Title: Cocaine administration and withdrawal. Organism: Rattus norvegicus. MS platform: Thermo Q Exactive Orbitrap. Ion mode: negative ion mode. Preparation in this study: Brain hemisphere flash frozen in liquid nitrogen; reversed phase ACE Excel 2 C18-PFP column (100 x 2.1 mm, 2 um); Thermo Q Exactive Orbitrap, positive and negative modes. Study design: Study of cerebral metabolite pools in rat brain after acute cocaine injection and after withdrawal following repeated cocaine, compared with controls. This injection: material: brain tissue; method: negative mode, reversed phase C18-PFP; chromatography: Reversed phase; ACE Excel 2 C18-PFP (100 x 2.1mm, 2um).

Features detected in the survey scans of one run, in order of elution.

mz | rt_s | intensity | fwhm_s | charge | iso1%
660.0 | 372 | 2.4e4 | 4 | - | -
981.0 | 372 | 2.2e4 | 10 | - | -
899.1 | 372 | 1.7e4 | 15 | - | -
791.8 | 372 | 1.5e4 | 4 | - | -
634.1 | 372 | 1.5e4 | 6 | - | -
715.1 | 372 | 1.5e4 | 4 | - | -
287.4 | 372 | 1.1e4 | 4 | - | -
522.6 | 372 | 1.0e4 | 4 | - | -
369.5 | 372 | 1.0e4 | 2 | - | -
665.8 | 372 | 9.8e3 | 6 | - | -
780.7 | 372 | 9.5e3 | 4 | - | -
668.6 | 372 | 8.9e3 | 9 | - | -
254.4 | 372 | 8.0e3 | 5 | - | -
651.5 | 372 | 8.0e3 | 5 | - | -
421.5 | 372 | 7.0e3 | 5 | - | -
915.1 | 372 | 2.8e4 | 4 | 1 | 88
980.2 | 372 | 2.1e4 | 9 | - | -
821.0 | 372 | 1.4e4 | 5 | - | -
910.4 | 372 | 1.4e4 | 2 | - | -
917.7 | 372 | 1.2e4 | 6 | - | -
954.2 | 372 | 1.1e4 | 6 | - | -
809.5 | 372 | 1.1e4 | 3 | - | -
942.0 | 372 | 9.6e3 | 1 | - | -
908.3 | 372 | 9.5e3 | 10 | - | -
606.7 | 372 | 9.0e3 | 6 | - | -
857.5 | 372 | 7.6e3 | 5 | - | -
956.4 | 372 | 7.3e3 | 6 | - | -
613.4 | 372 | 7.2e3 | 3 | - | -
852.5 | 372 | 6.9e3 | 4 | - | -
844.4 | 372 | 6.3e3 | 4 | - | -
322.4 | 372 | 5.7e3 | 7 | - | -
967.1 | 373 | 1.7e4 | 4 | 1 | 52
944.9 | 373 | 1.5e4 | 7 | - | -
951.9 | 373 | 1.5e4 | 6 | - | -
931.4 | 373 | 1.4e4 | 4 | - | -
670.5 | 373 | 1.3e4 | 10 | - | -
866.2 | 373 | 1.0e4 | 3 | - | -
872.6 | 373 | 8.3e3 | 3 | - | -
722.1 | 373 | 7.5e3 | 5 | - | -
963.8 | 373 | 7.4e3 | 9 | - | -
777.9 | 373 | 6.3e3 | 4 | - | -
631.5 | 373 | 5.7e3 | 4 | - | -
683.0 | 373 | 3.6e4 | 4 | 1 | 44
896.6 | 373 | 3.3e4 | 5 | - | -
687.6 | 373 | 3.3e4 | 6 | 1 | 49
887.2 | 373 | 2.2e4 | 5 | - | -
800.1 | 373 | 2.0e4 | 8 | - | -
912.6 | 373 | 1.6e4 | 5 | - | -
972.7 | 373 | 1.5e4 | 5 | - | -
702.7 | 373 | 1.4e4 | 4 | - | -
969.3 | 373 | 1.3e4 | 6 | - | -
962.3 | 373 | 9.7e3 | 5 | - | -
835.9 | 373 | 9.5e3 | 4 | - | -
929.4 | 373 | 9.1e3 | 4 | - | -
676.8 | 373 | 8.7e3 | 4 | - | -
941.2 | 373 | 6.3e3 | 4 | - | -
821.6 | 374 | 2.3e4 | 3 | 1 | 46
441.3 | 374 | 2.1e4 | 2 | 1 | 22
939.3 | 374 | 2.1e4 | 4 | - | -
659.0 | 374 | 1.9e4 | 4 | - | -
425.4 | 374 | 1.8e4 | 2 | 1 | 24
914.4 | 374 | 1.5e4 | 6 | - | -
228.5 | 374 | 1.3e4 | 2 | - | -
633.6 | 374 | 1.2e4 | 3 | - | -
957.4 | 374 | 1.2e4 | 5 | - | -
770.5 | 374 | 1.1e4 | 6 | - | -
991.1 | 374 | 1.1e4 | 3 | - | -
792.9 | 374 | 9.5e3 | 5 | - | -
739.6 | 374 | 7.6e3 | 4 | - | -
898.8 | 374 | 7.5e3 | 3 | - | -
826.0 | 374 | 7.1e3 | 6 | - | -
785.7 | 374 | 6.7e3 | 7 | - | -
537.6 | 374 | 2.0e4 | 5 | - | -
949.9 | 374 | 1.3e4 | 4 | - | -
698.5 | 374 | 1.3e4 | 4 | 1 | 59
904.8 | 374 | 1.2e4 | 5 | - | -
657.2 | 374 | 1.1e4 | 2 | - | -
971.9 | 374 | 1.0e4 | 2 | - | -
995.7 | 374 | 9.8e3 | 4 | - | -
732.1 | 374 | 9.7e3 | 4 | - | -
819.0 | 374 | 7.5e3 | 3 | - | -
848.8 | 374 | 6.4e3 | 5 | - | -
536.6 | 374 | 3.4e4 | 6 | - | -
682.2 | 374 | 1.7e4 | 5 | - | -
959.8 | 374 | 1.6e4 | 3 | - | -
328.8 | 374 | 1.0e4 | 3 | - | -
987.8 | 374 | 9.9e3 | 4 | - | -
685.4 | 374 | 9.6e3 | 5 | - | -
909.3 | 374 | 7.5e3 | 11 | - | -
521.7 | 374 | 6.5e3 | 3 | - | -
895.3 | 374 | 5.7e3 | 5 | - | -
399.0 | 375 | 2.8e4 | 3 | 1 | 32
354.9 | 375 | 2.8e4 | 3 | - | -
356.2 | 375 | 2.0e4 | 5 | - | -
982.0 | 375 | 1.9e4 | 2 | - | -
398.0 | 375 | 1.4e4 | 4 | - | -
883.6 | 375 | 1.4e4 | 4 | - | -
714.7 | 375 | 1.2e4 | 3 | - | -
999.7 | 375 | 1.2e4 | 2 | - | -
965.1 | 375 | 1.1e4 | 3 | - | -
881.7 | 375 | 1.1e4 | 2 | - | -
879.8 | 375 | 1.1e4 | 3 | 1 | 55
940.2 | 375 | 1.1e4 | 6 | - | -
843.0 | 375 | 1.1e4 | 4 | - | -
979.2 | 375 | 9.5e3 | 3 | - | -
329.1 | 375 | 8.8e3 | 4 | 1 | 34
264.7 | 375 | 8.3e3 | 7 | - | -
841.9 | 375 | 7.4e3 | 6 | - | -
976.8 | 375 | 7.1e3 | 4 | - | -
997.2 | 375 | 7.1e3 | 3 | - | -
804.5 | 375 | 6.8e3 | 3 | - | -
934.6 | 375 | 6.2e3 | 2 | - | -
893.3 | 375 | 6.2e3 | 5 | - | -
752.5 | 375 | 6.0e3 | 3 | - | -
765.3 | 375 | 5.6e3 | 3 | - | -
372.7 | 375 | 1.8e4 | 2 | - | -
985.0 | 375 | 9.6e3 | 3 | - | -
189.0 | 375 | 9.5e3 | 7 | - | -
950.7 | 375 | 9.0e3 | 4 | - | -
974.1 | 375 | 8.3e3 | 2 | - | -
778.4 | 375 | 7.0e3 | 3 | 1 | 77
946.0 | 375 | 6.2e3 | 2 | - | -
753.6 | 375 | 6.2e3 | 1 | - | -
701.6 | 375 | 5.7e3 | 4 | - | -
272.8 | 376 | 2.0e4 | 6 | - | -
185.0 | 376 | 1.8e4 | 19 | - | -
167.0 | 376 | 1.2e4 | 8 | - | -
348.8 | 376 | 9.6e3 | 3 | - | -
604.5 | 376 | 7.1e3 | 4 | - | -
750.0 | 376 | 6.3e3 | 3 | - | -
396.7 | 376 | 6.3e3 | 2 | - | -
673.2 | 376 | 6.2e3 | 4 | - | -
754.7 | 376 | 5.9e3 | 4 | - | -
696.5 | 376 | 5.8e3 | 3 | - | -
334.8 | 376 | 2.7e4 | 5 | - | -
250.8 | 376 | 2.4e4 | 7 | - | -
356.8 | 376 | 2.3e4 | 4 | 1 | 17
440.6 | 376 | 2.1e4 | 7 | - | -
506.9 | 376 | 1.7e4 | 4 | - | -
378.7 | 376 | 1.5e4 | 4 | - | -
824.8 | 376 | 1.3e4 | 4 | - | -
612.9 | 376 | 1.2e4 | 4 | - | -
930.8 | 376 | 1.1e4 | 2 | - | -
440.0 | 376 | 7.9e3 | 5 | - | -
295.0 | 376 | 6.1e3 | 3 | - | -
356.6 | 377 | 3.3e4 | 6 | 1 | 12
484.6 | 377 | 3.3e4 | 4 | - | -
228.9 | 377 | 1.7e4 | 10 | - | -
145.0 | 377 | 1.5e4 | 8 | - | -
348.0 | 377 | 1.0e4 | 4 | - | -
286.9 | 377 | 9.8e3 | 6 | - | -
367.9 | 377 | 8.8e3 | 1 | - | -
389.8 | 377 | 7.8e3 | 3 | - | -
436.9 | 377 | 6.3e3 | 7 | - | -
101.0 | 377 | 1.5e4 | 16 | - | -
590.6 | 377 | 7.4e3 | 5 | - | -
312.8 | 377 | 6.0e3 | 6 | - | -
370.7 | 378 | 1.3e4 | 7 | - | -
416.9 | 378 | 6.6e3 | 5 | - | -
